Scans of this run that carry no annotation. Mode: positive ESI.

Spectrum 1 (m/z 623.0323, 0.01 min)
strong (>30%): 540.0193 478.0018 558.0303
medium (5-30%): 393.9776 476.0035 455.9969 413.9836 415.9803 331.9596 541.0227 351.9670 457.9926 289.9491 479.0000 539.9202
weak (<5%): 539.8882 353.9640 287.9518

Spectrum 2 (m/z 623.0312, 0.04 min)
strong (>30%): 540.0049 623.0224 477.9891 558.0132
medium (5-30%): 475.9934 393.9727 455.9880 415.9758 413.9789 331.9574 541.0096 351.9631 289.9439 457.9799 269.9397 373.9691 287.9488 478.9889

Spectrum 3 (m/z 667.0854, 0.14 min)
strong (>30%): 622.0293
medium (5-30%): 623.0347 540.0045 477.9943
weak (<5%): 559.0135

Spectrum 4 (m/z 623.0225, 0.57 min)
strong (>30%): 540.0164
medium (5-30%): 558.0243 478.0007 541.0198 476.0085 475.9910

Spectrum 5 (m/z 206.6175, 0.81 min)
strong (>30%): 110.0714
medium (5-30%): 130.0515 156.0785 176.1220 111.0726 165.0767
weak (<5%): 102.0556 148.0887 122.0725 183.0730 177.1194 155.0906 121.0396 130.0856 138.0663 175.1024 130.1477 189.1222

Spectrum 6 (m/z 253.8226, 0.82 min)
strong (>30%): 110.0717
medium (5-30%): 231.1257 156.0767 249.0969 129.1030 235.1213 176.1188 232.1258 183.1479 130.0487 234.1380 221.1374 175.1213 115.0841 221.1007 178.1324 252.1433 166.0585

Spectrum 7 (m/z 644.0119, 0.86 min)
strong (>30%): 191.0783 177.0614 644.0187 226.9536
medium (5-30%): 313.0431 327.0470 158.9670 192.0783 359.1584 345.1363 178.0610 413.1293 427.1370 399.1252 200.0383 259.0648 354.0977 200.0612

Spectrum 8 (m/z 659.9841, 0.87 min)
strong (>30%): 191.0747 226.9500 177.0619
medium (5-30%): 327.0558 207.0487 158.9636 313.0335 200.0410 345.1465 192.0755 242.9276 399.1161 430.8979 174.9364 193.0327 413.1332 362.9133 216.0180

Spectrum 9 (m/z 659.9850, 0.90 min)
strong (>30%): 226.9513 191.0778 327.0446 177.0599 242.9287
medium (5-30%): 200.0424 158.9684 362.9341 207.0508 313.0421 413.1326 313.0124 174.9385 193.0403 192.0817 347.1717 449.0023 345.1403

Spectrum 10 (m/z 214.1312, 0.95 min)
strong (>30%): 155.0778 127.0855
medium (5-30%): 98.0576 156.0802 110.0703 197.0971
weak (<5%): 175.1176 199.1117 115.0441 113.0322 112.0679 197.1197 157.0946 95.0530 99.0932 129.1020 139.0766 181.0972

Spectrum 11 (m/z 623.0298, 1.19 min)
strong (>30%): 540.0010 623.0267 477.9852 558.0112
medium (5-30%): 475.9872 393.9658 455.9851 413.9709 541.0056 415.9668 331.9484 289.9405 351.9553 457.9791 478.9801
weak (<5%): 291.9378 269.9350 395.9627

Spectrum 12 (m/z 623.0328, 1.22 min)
strong (>30%): 623.0255 540.0028 558.0121 477.9903
medium (5-30%): 475.9908 393.9660 455.9911 413.9741 415.9754 331.9521 541.0157 351.9600 457.9886 289.9362 287.9509 478.9788
weak (<5%): 333.9474 353.9493

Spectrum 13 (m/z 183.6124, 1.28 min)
strong (>30%): 136.0763 123.0447 119.0496 110.0720
medium (5-30%): 147.0440 95.0506 137.0800 165.0562 124.0465 118.0667 120.0530
weak (<5%): 107.0499 138.0783 131.9754 116.9720 103.0551 97.9709 116.0711

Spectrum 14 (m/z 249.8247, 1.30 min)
strong (>30%): 231.1202 110.0674
medium (5-30%): 176.1143 178.1265 232.1243 229.1508 166.0576 140.0773 221.1329 138.0631 129.0954 195.1070 193.0944 167.0693 111.0494 111.0640 194.1260 237.1232

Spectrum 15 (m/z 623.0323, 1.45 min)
strong (>30%): 623.0326 540.0067 477.9901 558.0178
medium (5-30%): 393.9695 475.9938 455.9878 413.9749 415.9731 541.0089 331.9518 289.9425 351.9598 457.9819 287.9482 478.9897
weak (<5%): 353.9550 559.0179

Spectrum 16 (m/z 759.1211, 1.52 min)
strong (>30%): 622.0283 121.0658
medium (5-30%): 623.0362 136.0626 138.0922 140.0757
weak (<5%): 140.0342 624.0334 239.0915 540.0070 137.0635 286.0959 142.9427 570.0268 602.0316 174.0445 182.0810

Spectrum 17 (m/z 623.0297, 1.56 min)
strong (>30%): 540.0047 623.0298 477.9867 558.0154
medium (5-30%): 393.9687 475.9930 455.9867 413.9751 415.9711 331.9522 541.0067 351.9573 289.9413 457.9777 269.9377 353.9548
weak (<5%): 333.9471 349.9637

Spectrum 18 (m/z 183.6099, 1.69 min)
strong (>30%): 110.0717
medium (5-30%): 111.0733 156.0763 136.0750 114.0539
weak (<5%): 123.0458 157.0954 119.0469 116.0718 95.0528 178.1341

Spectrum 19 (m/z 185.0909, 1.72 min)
strong (>30%): 110.0712
medium (5-30%): 185.0914 114.0540
weak (<5%): 111.0751 156.0748 157.1001 116.0717

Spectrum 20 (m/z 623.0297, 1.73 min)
strong (>30%): 540.0056 623.0316 477.9887 558.0173
medium (5-30%): 475.9936 393.9697 455.9870 415.9726 331.9547 413.9767 541.0097 351.9585 289.9427 457.9819
weak (<5%): 373.9620 353.9540 478.9826 291.9384

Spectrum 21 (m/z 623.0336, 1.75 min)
strong (>30%): 623.0258 540.0006 477.9852 558.0128
medium (5-30%): 455.9838 393.9698 475.9898 413.9721 415.9695 541.0024 331.9522 351.9584 289.9422 353.9547 457.9801 478.9814
weak (<5%): 333.9504 329.9598

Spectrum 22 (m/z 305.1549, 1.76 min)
strong (>30%): 227.1126 244.1395
medium (5-30%): 136.0750 185.0931 228.1163 209.1030 203.1010 201.1218
weak (<5%): 245.1421 173.1290 129.0991 202.1211 138.0642 115.0843 187.1089 137.0767 155.1208 110.0692

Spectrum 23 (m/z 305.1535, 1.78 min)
strong (>30%): 227.1139 244.1393
medium (5-30%): 136.0754 209.1037 185.0952 228.1164 203.1001 173.1277 201.1223 245.1422
weak (<5%): 275.1506 138.0664 129.1037 155.1164 137.0812 112.0890 192.0773 195.1171

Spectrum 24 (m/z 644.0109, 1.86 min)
strong (>30%): 487.2132 456.2220 644.0039 390.1606 188.0993
medium (5-30%): 457.2181 175.1197 373.1310 299.1348 155.0826 470.1873 326.1501 499.2167 544.2328 411.1930 342.1745 292.1015 456.2619

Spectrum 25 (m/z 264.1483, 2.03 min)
strong (>30%): 244.1651 110.0719 129.1033 147.1123
medium (5-30%): 175.1181 226.1536 245.1725 120.0835 231.1276 157.1363 209.1287 158.0952 199.1458 156.0720 157.0805 206.0925 209.0962 252.1171

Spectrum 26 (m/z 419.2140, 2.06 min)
strong (>30%): 187.1086 384.1982 171.0766 197.1023
medium (5-30%): 214.1319 127.0859 155.0823 129.0997 398.1989 228.1322 203.1027 385.2019 285.1546 419.2167 141.0994 198.1037 189.0896 231.0982

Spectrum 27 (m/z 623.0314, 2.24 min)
strong (>30%): 540.0062 623.0320 477.9895 558.0162
medium (5-30%): 475.9930 393.9710 455.9870 413.9766 331.9542 541.0104 415.9732 351.9604 457.9811 289.9430
weak (<5%): 353.9568 269.9370 329.9574 287.9479

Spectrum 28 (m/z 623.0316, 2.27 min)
strong (>30%): 540.0059 623.0313 477.9889 558.0161
medium (5-30%): 393.9703 475.9921 455.9864 415.9724 413.9766 541.0071 351.9600 331.9529 289.9434 457.9838 291.9388
weak (<5%): 353.9551 269.9349 333.9486

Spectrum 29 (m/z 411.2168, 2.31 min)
strong (>30%): 187.1075
medium (5-30%): 340.2090 311.1827 368.2074 294.1457 129.1037 244.1320 171.0749 155.0868 228.1389 136.0763 188.1134 191.1200 219.1376 306.1495 127.0854 166.0889 283.1872

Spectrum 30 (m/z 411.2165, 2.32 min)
strong (>30%): 187.1080
medium (5-30%): 368.2066 311.1850 155.0833 127.0879 323.1849 228.1298 380.2437 129.1037 243.1521 312.1793 188.1190 211.1082 401.7267 205.1028 136.0716 189.1150 197.1281

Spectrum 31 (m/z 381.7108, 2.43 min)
strong (>30%): 136.0761 215.1393 129.1021
medium (5-30%): 240.1330 239.1493 181.0971 147.0442 119.0499 239.1100 137.0786 343.2348 367.2120 202.0840 211.1193 257.1259 292.1259
weak (<5%): 226.1552 216.1423

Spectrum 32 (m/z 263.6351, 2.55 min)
strong (>30%): 110.0719 227.1134
medium (5-30%): 209.1013 143.1188 166.0612 111.0746 181.1069 120.0831 244.1660 251.1508 141.0660
weak (<5%): 234.1271 228.1145 138.0651 169.0546 156.0792 245.1375 178.1335

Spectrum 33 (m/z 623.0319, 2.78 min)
strong (>30%): 623.0317 540.0059 477.9897 558.0164
medium (5-30%): 475.9943 393.9700 455.9871 413.9760 541.0104 415.9715 331.9531 351.9602 289.9436 457.9823
weak (<5%): 478.9871 373.9638 291.9380 353.9556

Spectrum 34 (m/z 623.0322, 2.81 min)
strong (>30%): 540.0057 623.0312 477.9898 558.0161
medium (5-30%): 475.9927 455.9885 393.9698 415.9720 413.9774 331.9536 541.0090 351.9591 289.9430 457.9826
weak (<5%): 287.9473 333.9491 478.9873 353.9576

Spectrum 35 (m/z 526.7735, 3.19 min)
strong (>30%): 203.1013 223.1567
medium (5-30%): 110.0725 244.1286 251.1537 244.1673 341.2155 361.1930 178.1378 204.1038 484.2144 226.1150 166.0526 270.1947 524.2802 240.1326 239.1498 138.0682

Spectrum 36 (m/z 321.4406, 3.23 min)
strong (>30%): 231.1234 110.0730
medium (5-30%): 249.1299 232.1264 227.1065 305.1382 183.1501 155.0882 166.0630 266.1631 186.0907 147.0750 235.1192 152.1438 140.0849 102.0610 111.0752 115.0872

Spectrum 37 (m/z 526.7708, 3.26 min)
strong (>30%): 203.1022 110.0709
medium (5-30%): 223.1556 251.1492 244.1326 178.1333 361.1962 204.1076 270.1950 342.2187 341.2208 240.1338 239.1470 379.2166 147.0741 444.2485 376.1816 301.1486

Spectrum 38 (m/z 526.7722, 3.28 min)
strong (>30%): 203.1027 223.1559
medium (5-30%): 110.0717 270.1931 361.1981 251.1456 178.1333 244.1291 341.2163 155.0795 240.1358 204.1038 227.1171 226.1190 342.2238 526.7773 252.1608
weak (<5%): 239.1484

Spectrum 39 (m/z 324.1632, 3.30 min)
strong (>30%): 272.1355
medium (5-30%): 183.1485 231.1241 110.0719 200.1514 273.1352 229.1540 271.1503 213.0882
weak (<5%): 174.1341 175.1183 255.1063 112.0877 212.1018 249.1356 199.0719 227.1205 120.0809

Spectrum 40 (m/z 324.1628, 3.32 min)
strong (>30%): 272.1353
medium (5-30%): 273.1398 200.1510 213.0878 229.1549 183.1492 255.1103 271.1514
weak (<5%): 112.0869 245.1498 231.1237 178.0888 110.0714 183.1236 244.1390 175.1179 120.0809 227.1158

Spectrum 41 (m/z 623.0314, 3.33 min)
strong (>30%): 623.0314 540.0058 477.9893 558.0173
medium (5-30%): 475.9952 393.9707 455.9883 415.9716 413.9760 541.0082 331.9524 351.9589 329.9580 457.9859
weak (<5%): 373.9636 559.0198 289.9415 290.9268

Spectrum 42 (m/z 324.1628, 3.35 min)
strong (>30%): 272.1350
medium (5-30%): 273.1377 229.1535 200.1497 183.1480 213.0865 271.1524 255.1100 178.0903
weak (<5%): 210.0886 254.1256 112.0869 183.1227 227.1127 174.1349 269.1591 292.1645 110.0716

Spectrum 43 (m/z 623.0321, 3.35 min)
strong (>30%): 623.0323 540.0057 477.9899 558.0170
medium (5-30%): 393.9701 475.9951 455.9870 541.0092 415.9723 331.9530 413.9760 289.9426 351.9607 457.9817
weak (<5%): 333.9485 290.9284 287.9464 353.9561

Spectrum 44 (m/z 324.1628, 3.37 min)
strong (>30%): 272.1347
medium (5-30%): 273.1375 229.1541 200.1502 213.0863 183.1484 210.0894 255.1099 271.1511
weak (<5%): 112.0863 178.0899 269.1618 254.1247 183.1229 292.1639 212.1022 227.1137 244.1379

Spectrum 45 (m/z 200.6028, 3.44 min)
strong (>30%): 110.0714 120.0814
medium (5-30%): 162.1037 103.0551 121.0838 166.0603
weak (<5%): 111.0758 138.0672 107.0510 163.1055 170.0628 146.9617 176.9762 159.0926 130.0682 116.0742 104.0562 153.9573

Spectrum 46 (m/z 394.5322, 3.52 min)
strong (>30%): 189.0860
medium (5-30%): 120.0814 177.1012 223.1546 190.0880 110.0702 129.1024 309.1795
weak (<5%): 361.1965 178.1327 251.1472 148.0613 136.0756 339.1871 357.2017 175.1193 130.0506 230.1359

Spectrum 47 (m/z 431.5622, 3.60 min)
strong (>30%): 388.1693 217.1185 416.2258 285.1024 310.1428 413.1614 388.6715 332.6532 221.1030 314.1715
medium (5-30%): 296.1609 363.1773 374.1714 183.1488 324.1402 349.1632 110.0717 199.1076

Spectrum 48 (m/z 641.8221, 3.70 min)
strong (>30%): 314.1706 217.1181
medium (5-30%): 269.1061 315.1737 641.8222 380.1715 397.1645 485.2402 363.1774 573.3134 485.7416 235.1186 380.6718
weak (<5%): 631.2756 471.2413 533.7650 218.1209 266.1241

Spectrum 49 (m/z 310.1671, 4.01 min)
strong (>30%): 244.1666 217.1342
medium (5-30%): 147.1133 226.1562 245.1688 104.0534 245.1300 129.1023 130.0868 120.0817 218.1378
weak (<5%): 300.1713 227.1428 209.1298 246.1334

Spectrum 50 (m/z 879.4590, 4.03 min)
strong (>30%): 454.2309 879.4585 511.2524
medium (5-30%): 455.2352 721.3905 512.2571 357.1781 523.2877 693.3573 268.1315 187.1075 325.1510 155.0817
weak (<5%): 505.2804 722.3942 244.1302 341.2182 456.2388

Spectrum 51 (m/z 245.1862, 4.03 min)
strong (>30%): 197.0938
medium (5-30%): 141.0643 198.0959 120.0811 169.0998
weak (<5%): 129.1024 130.0635 151.0865 183.1504 142.0713 110.0658 175.1188 228.0990

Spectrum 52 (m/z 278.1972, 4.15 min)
strong (>30%): 229.1545 129.1029 256.1653
medium (5-30%): 228.1701 120.0811 210.1592 230.1576 183.1498 254.1506 231.1128 136.0761 211.1487 188.0701 238.1553
weak (<5%): 110.0712 259.1062 181.1338 257.1648

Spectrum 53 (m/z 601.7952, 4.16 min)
strong (>30%): 373.1754 203.1045 599.3341
medium (5-30%): 171.0783 260.1270 374.1786 245.1196 244.1323 261.1277 155.0838 288.1591 489.2365 204.1089 227.1057 226.1219 169.1352 472.2408 197.1307

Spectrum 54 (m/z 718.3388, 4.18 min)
strong (>30%): 428.2127 718.3290
medium (5-30%): 110.0708 391.1944 457.1559 253.1293 245.0771 586.1993 660.7949 116.0694 244.1271 302.1679 392.1759 716.3459 235.1183 715.3346 331.1624 661.2947

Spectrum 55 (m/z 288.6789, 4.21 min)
strong (>30%): 110.0716 223.1568 251.1508 116.0711 178.1339
medium (5-30%): 224.1594 252.1530 206.1291 138.0674 111.0752 179.1367 183.1508
weak (<5%): 234.1280 155.0899 130.0688 117.0752 129.0999 269.1594

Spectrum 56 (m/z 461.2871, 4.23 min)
strong (>30%): 223.1567 110.0722 251.1516 178.1353
medium (5-30%): 224.1589 183.1499 206.1292 330.1938 252.1544 211.1447
weak (<5%): 138.0671 111.0740 129.1030 120.0811 136.0766 179.1391 234.1258 171.0770

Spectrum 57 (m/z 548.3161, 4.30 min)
strong (>30%): 286.1842 183.1531 211.1480 136.0783
medium (5-30%): 235.1475 189.1280 287.1894 184.1554 263.1408 229.1604 212.1519 261.1323 233.1357 137.0808
weak (<5%): 236.1542 190.1304 244.1467 171.0809

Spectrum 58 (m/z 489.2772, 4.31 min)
strong (>30%): 233.1294 211.1446 183.1501 261.1245 279.1353 136.0763
medium (5-30%): 116.0713 376.1862 234.1320 374.2035 212.1472 262.1270 280.1386 184.1536
weak (<5%): 137.0793 377.1898 126.0545 169.1338

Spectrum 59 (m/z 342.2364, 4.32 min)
strong (>30%): 229.1572
medium (5-30%): 183.1491 230.1632 110.0721 239.1239 120.0817
weak (<5%): 136.0785 195.0995 116.0696 211.1423 167.0935 211.1272 166.0698 199.1960 240.1157 212.1288 185.1012 231.1661

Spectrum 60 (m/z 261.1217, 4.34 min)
strong (>30%): 136.0792 107.0525 154.0778 155.0853
medium (5-30%): 98.0636 119.0528 261.1245 113.0744 188.1110 137.0812 147.0480 108.0554 233.1313
weak (<5%): 153.0693 170.0646 120.0844 114.0585 156.0886

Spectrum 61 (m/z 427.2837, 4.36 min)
strong (>30%): 215.1415
medium (5-30%): 185.1668 216.1445
weak (<5%): 169.1364 229.1577 183.1511 213.1615

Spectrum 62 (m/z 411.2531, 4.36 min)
strong (>30%): 215.1430 153.1054 169.1363 197.1322 298.1830 181.1013
medium (5-30%): 216.1445 154.1097 141.1401 299.1890 226.1247 198.1334 112.1151 170.1435
weak (<5%): 113.0683 199.1148 280.1712 113.0825

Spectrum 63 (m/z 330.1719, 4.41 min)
strong (>30%): 245.1146 217.1330
medium (5-30%): 120.0793 143.1170 169.0967 171.1113 268.1648 227.1029 141.1001 218.1356 148.0599 246.1200 316.1704 197.1272 130.0472 169.1322
weak (<5%): 269.1680 273.1602

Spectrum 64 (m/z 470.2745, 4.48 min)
strong (>30%): 116.0727 197.1313 155.0831 227.1398 225.1253 229.1556 410.2531
medium (5-30%): 243.1372 169.1343 247.1111 313.6920 240.1612 120.0830 171.1178 342.2034 127.0907 173.0942 143.1214

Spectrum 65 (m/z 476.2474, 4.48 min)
strong (>30%): 229.1560 171.0775
medium (5-30%): 219.0807 230.1594 320.1638 155.0824 263.1411 183.1506 127.0871
weak (<5%): 153.0670 129.1029 159.0598 172.0809 220.0845 104.0538 247.0772

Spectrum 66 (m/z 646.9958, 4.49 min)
strong (>30%): 447.2238 428.2146 343.1981
medium (5-30%): 448.2260 230.1136 331.1614 183.1492 120.0795 211.1433 645.3387 323.1700 644.3304 429.2161 226.1190 302.1707 229.1545 244.1277 266.1231

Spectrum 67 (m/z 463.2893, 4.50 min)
strong (>30%): 226.1201 339.2056
medium (5-30%): 129.1033 198.1259 453.2827 231.1713 227.1234 118.0874 215.1404 243.1398 197.1294 183.1503 340.2088 440.2516 228.1733 229.1566 102.0554 263.1414

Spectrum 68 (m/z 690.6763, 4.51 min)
strong (>30%): 428.2106
medium (5-30%): 331.1585 429.2139 323.1697 673.3375 682.3483 226.1167 269.1053 120.0804 212.1377 380.1681 195.1111 341.1795 485.2337 682.8476 395.2250 687.3943 397.1626

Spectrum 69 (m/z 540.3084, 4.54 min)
strong (>30%): 215.1380 200.1384
medium (5-30%): 228.1336 272.1591 308.1960 537.3010 216.1413 409.2422 183.1119 155.1173 201.1413 316.1849 391.2320 211.1431
weak (<5%): 141.1019 195.1125 519.2895 426.2678

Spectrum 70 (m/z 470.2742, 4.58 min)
strong (>30%): 229.1543
medium (5-30%): 410.2507 155.0813 230.1566 342.2036 245.1286 467.2715 183.1482 127.0875
weak (<5%): 342.7048 254.1510 217.1344 439.2791 393.2262 228.1024 382.2544 240.1579 411.2513

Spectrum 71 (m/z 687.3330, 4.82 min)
strong (>30%): 229.1533
medium (5-30%): 440.2482 212.1018 217.0809 230.1567 534.2166 288.1174 441.2504 647.3008
weak (<5%): 343.1955 309.1450 619.2737 167.0809 535.2216 601.2587 535.2586 516.2081 189.0861

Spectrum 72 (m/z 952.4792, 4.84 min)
strong (>30%): 530.2977 229.1544 531.3007
medium (5-30%): 440.2503 934.4169 213.1230 230.1573 320.1617 302.1491 935.4177 376.2236 532.3044 155.0813
weak (<5%): 441.2536 263.1377 399.2028 916.4054 936.4210

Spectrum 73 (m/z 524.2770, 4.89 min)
strong (>30%): 171.1484 425.2072 376.6818 263.1375 245.1146 199.1430 136.0745 425.7087
medium (5-30%): 508.2359 229.1535 235.1429 183.1482 377.1832 120.0812 455.2646 217.1324 348.2000 342.1812

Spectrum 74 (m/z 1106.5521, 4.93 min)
strong (>30%): 1106.5447 731.3687 618.2846
medium (5-30%): 732.3696 1102.5721 595.3234 601.2592 376.1836 991.4835 714.3427 489.2674 619.2861 505.2015 703.3745 1101.5699 594.3190 261.1203 1103.5712

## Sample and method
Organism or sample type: Staphylococcus aureus
Acquired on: maXis
Setting: anaerobic
Material: culture XAD16 extract
Strain: JE2
Method: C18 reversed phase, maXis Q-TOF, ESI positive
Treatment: monoculture
Extract: methanol-water (4:1)
Medium: BHI with XAD16
Data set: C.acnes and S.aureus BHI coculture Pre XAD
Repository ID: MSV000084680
